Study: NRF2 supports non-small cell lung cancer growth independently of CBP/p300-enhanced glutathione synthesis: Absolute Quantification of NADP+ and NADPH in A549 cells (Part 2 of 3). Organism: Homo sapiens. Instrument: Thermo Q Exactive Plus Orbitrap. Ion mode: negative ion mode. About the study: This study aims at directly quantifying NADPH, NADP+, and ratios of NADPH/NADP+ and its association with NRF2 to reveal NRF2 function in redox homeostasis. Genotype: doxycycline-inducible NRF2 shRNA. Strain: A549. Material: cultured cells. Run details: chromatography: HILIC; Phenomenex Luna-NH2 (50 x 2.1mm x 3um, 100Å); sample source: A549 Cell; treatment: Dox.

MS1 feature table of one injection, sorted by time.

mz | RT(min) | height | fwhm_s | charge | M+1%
276.932 | 4.34 | 1.2e5 | 110 | - | -
61.018 | 4.35 | 1.8e6 | 2 | - | -
96.970 | 4.35 | 4.0e5 | 2 | - | -
209.010 | 4.36 | 1.0e5 | 4 | - | -
155.947 | 4.38 | 1.8e6 | 3 | - | -
78.959 | 4.38 | 4.2e5 | 3 | - | -
76.970 | 4.38 | 3.1e5 | 4 | - | -
172.952 | 4.38 | 1.0e5 | 8 | - | -
314.928 | 4.38 | 6.4e4 | 49 | - | -
60.017 | 4.38 | 1.9e6 | 4 | 1 | 3
96.970 | 4.38 | 4.0e5 | 3 | 1 | 3
94.981 | 4.40 | 1.1e6 | 2 | - | -
173.958 | 4.42 | 1.2e6 | 16 | - | -
94.981 | 4.42 | 1.1e6 | 4 | - | -
78.959 | 4.42 | 4.1e5 | 2 | - | -
155.947 | 4.43 | 1.9e6 | 2 | - | -
60.017 | 4.43 | 1.7e6 | 1 | 1 | 3
175.043 | 4.43 | 1.3e6 | 5 | - | -
61.018 | 4.43 | 1.9e6 | 2 | - | -
132.982 | 4.43 | 2.8e5 | 4 | - | -
172.951 | 4.43 | 1.0e5 | 25 | - | -
61.989 | 4.46 | 9.6e5 | 8 | - | -
372.866 | 4.47 | 6.3e4 | 58 | - | -
216.989 | 4.47 | 6.6e4 | 7 | - | -
61.018 | 4.48 | 2.0e6 | 2 | - | -
60.017 | 4.48 | 1.8e6 | 4 | - | -
94.981 | 4.48 | 1.1e6 | 3 | - | -
78.959 | 4.48 | 4.0e5 | 3 | - | -
96.970 | 4.48 | 3.8e5 | 10 | 1 | 3
82.954 | 4.48 | 3.5e5 | 15 | - | -
132.982 | 4.48 | 2.8e5 | 3 | - | -
335.902 | 4.48 | 7.4e4 | 110 | - | -
426.023 | 4.49 | 8.2e5 | 4 | 1 | 10
73.030 | 4.49 | 3.7e5 | 9 | - | -
431.008 | 4.49 | 2.7e5 | 4 | 1 | 14
448.005 | 4.49 | 1.0e5 | 4 | - | -
60.017 | 4.50 | 1.9e6 | 1 | - | -
60.017 | 4.51 | 1.9e6 | 3 | 1 | 4
76.970 | 4.51 | 3.2e5 | 3 | - | -
78.959 | 4.54 | 3.7e5 | 9 | - | -
380.016 | 4.54 | 8.8e4 | 3 | - | -
155.947 | 4.54 | 1.8e6 | 6 | - | -
132.982 | 4.54 | 2.7e5 | 2 | - | -
328.047 | 4.55 | 5.9e5 | 3 | 1 | 17
284.057 | 4.55 | 8.6e4 | 3 | 1 | 16
142.021 | 4.56 | 1.4e6 | 3 | - | -
94.981 | 4.56 | 1.1e6 | 3 | - | -
76.970 | 4.56 | 3.2e5 | 3 | - | -
89.025 | 4.59 | 1.7e5 | 31 | - | -
360.970 | 4.59 | 1.1e5 | 3 | - | -
60.017 | 4.59 | 1.8e6 | 3 | - | -
175.043 | 4.59 | 1.2e6 | 2 | - | -
338.989 | 4.59 | 7.0e5 | 4 | 1 | 6
83.025 | 4.59 | 2.0e5 | 21 | - | -
94.981 | 4.61 | 1.1e6 | 6 | - | -
96.970 | 4.64 | 3.2e5 | 19 | - | -
155.947 | 4.64 | 1.8e6 | 2 | - | -
175.043 | 4.64 | 1.3e6 | 8 | - | -
156.944 | 4.64 | 1.2e6 | 13 | - | -
343.047 | 4.64 | 7.7e5 | 6 | - | -
132.982 | 4.64 | 3.0e5 | 2 | - | -
110.025 | 4.64 | 2.3e5 | 2 | - | -
60.017 | 4.66 | 1.8e6 | 1 | - | -
172.951 | 4.66 | 9.9e4 | 15 | - | -
299.056 | 4.66 | 1.1e5 | 5 | - | -
142.021 | 4.67 | 1.5e6 | 7 | - | -
78.959 | 4.67 | 3.2e5 | 2 | - | -
344.050 | 4.67 | 1.5e5 | 6 | 1 | 17
73.030 | 4.68 | 3.8e5 | 15 | 1 | 6
76.970 | 4.68 | 3.3e5 | 5 | - | -
82.954 | 4.68 | 3.0e5 | 5 | - | -
419.034 | 4.70 | 6.3e4 | 4 | - | -
61.021 | 4.70 | 6.1e4 | 8 | - | -
342.045 | 4.71 | 2.0e6 | 4 | - | -
110.025 | 4.71 | 1.4e6 | 3 | 1 | 6
240.052 | 4.71 | 1.3e6 | 4 | 1 | 11
61.989 | 4.71 | 1.0e6 | 27 | - | -
196.062 | 4.71 | 3.0e5 | 4 | 1 | 11
364.027 | 4.71 | 2.6e5 | 4 | 1 | 14
440.013 | 4.71 | 2.3e5 | 4 | - | -
424.048 | 4.71 | 8.4e4 | 4 | 1 | 24
216.052 | 4.71 | 7.1e4 | 4 | - | -
284.041 | 4.71 | 5.6e5 | 4 | 1 | 15
418.031 | 4.71 | 4.2e5 | 4 | - | -
128.036 | 4.71 | 1.4e5 | 4 | - | -
386.009 | 4.71 | 1.0e5 | 4 | - | -
60.017 | 4.72 | 1.8e6 | 5 | - | -
78.959 | 4.72 | 3.3e5 | 5 | - | -
76.970 | 4.72 | 3.0e5 | 2 | - | -
172.951 | 4.72 | 1.0e5 | 14 | - | -
132.982 | 4.73 | 3.3e5 | 2 | - | -
141.012 | 4.73 | 2.3e5 | 6 | - | -
60.017 | 4.73 | 1.7e6 | 1 | - | -
60.017 | 4.75 | 1.6e6 | 1 | - | -
156.944 | 4.75 | 1.2e6 | 10 | - | -
94.981 | 4.75 | 1.1e6 | 5 | - | -
76.970 | 4.76 | 3.2e5 | 2 | - | -
181.015 | 4.77 | 7.6e4 | 7 | - | -
61.018 | 4.77 | 1.9e6 | 7 | - | -
60.017 | 4.77 | 1.9e6 | 8 | - | -
